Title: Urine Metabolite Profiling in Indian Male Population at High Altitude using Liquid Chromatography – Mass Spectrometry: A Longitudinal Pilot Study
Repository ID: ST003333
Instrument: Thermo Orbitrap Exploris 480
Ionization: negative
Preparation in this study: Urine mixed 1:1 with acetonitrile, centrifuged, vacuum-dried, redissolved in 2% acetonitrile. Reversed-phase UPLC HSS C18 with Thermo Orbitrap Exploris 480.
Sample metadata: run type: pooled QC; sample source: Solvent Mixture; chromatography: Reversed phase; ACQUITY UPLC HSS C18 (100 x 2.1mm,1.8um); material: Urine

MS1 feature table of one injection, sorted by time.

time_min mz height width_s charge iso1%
6.55 317.1594 1.9e6 19 - -
6.56 369.1175 1.4e7 5 - -
6.56 313.1645 8.0e6 12 - -
6.56 387.1103 7.9e6 5 - -
6.56 413.1072 7.5e6 4 - -
6.56 258.1336 6.0e6 9 - -
6.56 167.0707 5.3e6 5 - -
6.56 271.0271 3.4e6 7 - -
6.56 193.0498 2.8e6 5 - -
6.56 250.9679 2.8e6 6 - -
6.56 326.1597 2.7e6 10 - -
6.56 237.0758 2.5e6 4 - -
6.56 315.1437 2.4e6 12 - -
6.56 451.1228 2.0e6 4 - -
6.56 375.1111 2.0e6 13 - -
6.58 303.1073 1.3e7 4 - -
6.58 477.1754 8.6e6 5 - -
6.58 227.1279 8.3e6 17 - -
6.58 273.0063 7.8e6 6 - -
6.58 493.1002 6.8e6 5 - -
6.58 551.2114 6.0e6 4 - -
6.58 392.1809 4.3e6 6 - -
6.58 357.0812 4.1e6 4 - -
6.58 329.1594 3.9e6 9 - -
6.58 384.0744 3.8e6 5 - -
6.58 281.0226 3.5e6 4 - -
6.58 343.1206 3.5e6 5 - -
6.58 493.2270 3.4e6 6 - -
6.58 279.1226 2.7e6 16 - -
6.58 345.0998 2.5e6 13 - -
6.58 723.3058 2.1e6 13 - -
6.60 141.0916 1.7e7 7 - -
6.60 387.2008 1.6e7 5 1 18
6.60 128.0350 1.3e7 104 - -
6.60 571.1469 1.2e7 5 1 33
6.60 269.1384 1.2e7 7 - -
6.60 419.1541 7.4e6 7 1 24
6.60 229.1072 5.8e6 10 - -
6.60 162.0224 4.9e6 8 - -
6.60 489.1958 4.1e6 8 - -
6.60 245.1020 3.8e6 8 - -
6.60 391.1957 3.5e6 24 - -
6.60 234.9730 3.2e6 14 - -
6.60 398.1156 3.0e6 5 - -
6.60 417.2112 2.3e6 9 - -
6.60 287.0947 1.9e6 5 - -
6.61 153.0916 1.5e7 5 - -
6.61 273.0427 1.3e7 5 - -
6.61 271.1540 1.2e7 6 1 23
6.61 477.2321 9.8e6 5 - -
6.61 461.2009 6.5e6 21 - -
6.61 387.1281 6.4e6 6 - -
6.61 277.1069 5.1e6 4 - -
6.61 275.0584 4.7e6 5 - -
6.61 388.1419 4.6e6 5 - -
6.61 369.1539 4.2e6 12 - -
6.61 283.0846 3.8e6 4 - -
6.61 393.2113 3.8e6 11 - -
6.63 296.0950 1.6e7 5 1 17
6.63 359.1696 1.1e7 18 1 19
6.63 499.2166 9.8e6 4 - -
6.63 399.1643 7.3e6 11 - -
6.63 216.1232 6.2e6 3 - -
6.63 471.1488 5.5e6 6 - -
6.63 199.0063 5.4e6 4 - -
6.63 159.0657 5.3e6 154 - -
6.63 529.2270 4.9e6 4 - -
6.63 239.0915 4.9e6 11 - -
6.63 485.1467 4.2e6 4 - -
6.63 348.1472 4.2e6 7 - -
6.63 461.1647 3.9e6 9 - -
6.63 310.0743 3.4e6 4 - -
6.63 463.1803 3.0e6 9 - -
6.63 489.1385 2.7e6 9 - -
6.63 843.3253 2.7e6 13 - -
6.63 303.1438 2.4e6 7 - -
6.65 195.0655 1.6e7 5 - -
6.65 175.0241 1.5e7 16 1 7
6.65 175.0969 1.1e7 5 - -
6.65 414.1938 9.6e6 4 - -
6.65 333.1542 8.9e6 9 - -
6.65 167.0343 8.5e6 4 - -
6.65 446.1842 6.9e6 8 - -
6.65 229.1435 6.8e6 6 - -
6.65 317.1131 6.1e6 5 - -
6.65 496.1807 5.8e6 5 - -
6.65 390.1575 5.8e6 7 - -
6.65 344.1700 5.5e6 4 - -
6.65 281.1383 5.4e6 5 - -
6.65 299.1124 4.3e6 4 - -
6.65 889.3678 4.0e6 7 - -
6.65 407.1364 3.7e6 9 - -
6.65 891.3466 3.7e6 7 - -
6.65 235.1000 3.2e6 5 - -
6.65 376.1783 2.8e6 12 - -
6.65 374.1885 2.4e6 39 - -
6.66 121.0292 1.4e7 4 - -
6.66 331.1386 6.6e6 5 - -
6.66 413.1435 5.7e6 6 - -
6.66 389.2164 5.4e6 5 - -
6.66 689.2461 4.8e6 4 - -
6.66 675.2659 4.0e6 5 - -
6.66 360.1471 3.2e6 8 - -
6.66 184.0972 3.0e6 7 - -
6.66 631.2042 2.6e6 7 - -
6.66 151.0759 2.2e6 8 - -
6.66 316.1211 1.9e6 11 - -
6.68 519.1850 1.6e7 4 - -
6.68 325.0916 1.5e7 5 - -
6.68 361.1852 1.5e7 24 1 21
6.68 165.0913 9.9e6 5 - -
6.68 695.2563 6.6e6 4 - -
6.68 491.2111 5.3e6 8 - -
6.68 677.2454 4.9e6 5 - -
6.68 246.0473 4.8e6 5 - -
6.68 397.1487 4.7e6 5 - -
6.68 217.1436 4.4e6 9 - -
6.68 607.2044 3.6e6 6 - -
6.68 280.1179 2.7e6 7 - -
6.68 270.1429 2.6e6 22 - -
6.68 621.2199 2.6e6 5 - -
6.68 503.2115 2.0e6 16 - -
6.70 510.1959 1.7e7 4 - -
6.70 287.1489 1.7e7 5 - -
6.70 349.1853 1.7e7 13 1 18
6.70 397.1123 1.5e7 11 - -
6.70 168.0448 1.2e7 4 - -
6.70 142.0657 1.1e7 4 - -
6.70 591.2091 8.0e6 4 - -
6.70 685.2146 6.6e6 4 - -
6.70 528.1888 6.4e6 6 - -
6.70 189.1125 5.9e6 7 - -
6.70 311.1488 5.0e6 5 - -
6.70 289.0740 4.7e6 4 - -
6.70 303.0533 3.9e6 8 - -
6.70 771.3051 3.4e6 8 - -
6.70 367.1381 2.4e6 20 - -
6.70 305.0325 2.4e6 4 - -
6.70 392.1730 2.3e6 9 - -
6.70 372.1470 2.2e6 16 - -
6.70 521.2582 2.1e6 10 - -
6.70 433.1964 1.9e6 8 - -
6.71 273.0427 1.6e7 7 - -
6.71 315.0975 1.3e7 3 - -
6.71 160.0761 1.0e7 4 - -
6.71 785.3207 9.2e6 5 - -
6.71 271.1175 5.0e6 7 - -
6.71 801.3153 4.1e6 6 - -
6.71 871.3567 3.9e6 4 - -
6.71 248.9886 3.5e6 10 - -
6.71 405.2112 3.5e6 21 - -
6.71 275.0220 3.5e6 5 - -
6.71 727.2428 3.3e6 10 - -
6.71 321.1541 3.2e6 7 - -
6.71 165.0550 3.0e6 4 - -
6.71 395.1328 1.9e6 10 - -
6.73 651.2303 1.5e7 6 - -
6.73 327.1073 1.4e7 4 - -
6.73 540.2098 1.3e7 5 - -
6.73 845.3417 8.7e6 4 1 52
6.73 299.1488 5.6e6 4 - -
6.73 323.0580 5.4e6 7 - -
6.73 257.1019 5.3e6 5 - -
6.73 226.3897 5.0e6 24 - -
6.73 855.3831 4.8e6 4 - -
6.73 831.3259 4.5e6 7 - -
6.73 654.2776 4.2e6 6 - -
6.73 197.1175 3.5e6 7 - -
6.73 593.1884 3.5e6 4 - -
6.73 259.0635 2.9e6 11 - -
6.73 301.1281 2.8e6 16 - -
6.73 787.3360 2.4e6 20 - -
6.73 251.1278 2.1e6 32 - -
6.75 385.1848 1.5e7 7 - -
6.75 640.3313 1.3e7 3 - -
6.75 751.3366 1.1e7 4 - -
6.75 691.3154 8.6e6 6 - -
6.75 386.1522 8.0e6 9 - -
6.75 481.2422 7.2e6 5 - -
6.75 859.3204 5.6e6 4 - -
6.75 837.3730 5.1e6 8 - -
6.75 791.3679 4.3e6 7 - -
6.75 731.3103 4.0e6 10 - -
6.75 527.2111 3.8e6 6 - -
6.75 833.3779 3.8e6 6 - -
6.75 791.3309 3.4e6 10 - -
6.75 359.0426 3.3e6 4 - -
6.75 777.3514 3.1e6 8 - -
6.75 833.3404 2.8e6 6 - -
6.75 287.0583 2.6e6 4 - -
6.75 789.3517 2.4e6 16 - -
6.75 793.3466 2.2e6 13 - -
6.75 805.3466 2.0e6 27 - -
6.75 295.1175 1.9e6 9 - -
6.76 491.1903 1.5e7 5 - -
6.76 407.0636 1.3e7 5 - -
6.76 429.0480 8.0e6 10 - -
6.76 206.9516 7.8e6 5 - -
6.76 572.2512 6.7e6 4 - -
6.76 751.3991 6.2e6 4 - -
